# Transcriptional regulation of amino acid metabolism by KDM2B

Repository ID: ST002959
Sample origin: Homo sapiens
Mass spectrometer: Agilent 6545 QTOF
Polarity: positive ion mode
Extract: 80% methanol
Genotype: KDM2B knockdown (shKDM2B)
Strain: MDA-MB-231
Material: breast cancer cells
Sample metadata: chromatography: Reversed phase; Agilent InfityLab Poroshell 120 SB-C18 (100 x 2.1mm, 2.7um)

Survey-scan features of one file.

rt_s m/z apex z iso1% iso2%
117 246.028 1.8e5 - - -
118 303.056 6.2e5 - - -
118 359.016 5.3e5 1 20 -
118 315.011 2.1e5 - - -
118 442.053 2.1e5 - - -
118 313.011 1.8e5 - - -
118 393.985 1.5e5 - - -
118 345.140 1.5e5 - - -
118 797.245 9.7e5 1 36 8
118 410.116 7.6e5 1 20 -
118 168.005 4.9e5 - - -
118 274.971 4.4e5 - - -
118 404.014 3.9e5 - - -
118 539.160 3.5e5 1 18 -
118 343.044 3.1e5 1 15 -
118 390.034 2.4e5 - - -
118 487.052 2.0e5 1 45 -
118 360.139 1.9e5 - - -
118 813.216 1.9e5 1 41 -
118 190.107 1.8e5 - - -
118 689.955 1.8e5 1 27 -
118 792.288 1.6e5 - - -
118 246.977 1.6e5 - - -
118 215.139 1.5e5 - - -
118 555.124 1.4e5 - - -
118 297.047 1.4e5 - - -
119 260.992 1.0e6 - - -
119 139.050 7.8e5 - - -
119 209.138 4.2e5 2 22 -
119 232.012 3.5e5 - - -
119 358.008 3.0e5 - - -
119 417.271 1.8e5 - - -
119 348.988 1.4e5 - - -
120 229.974 9.0e5 1 7 -
120 204.134 5.8e5 - - -
120 184.057 7.8e5 - - -
120 208.063 2.9e5 - - -
121 523.997 3.0e5 - - -
121 440.097 2.6e5 - - -
121 334.050 2.4e5 - - -
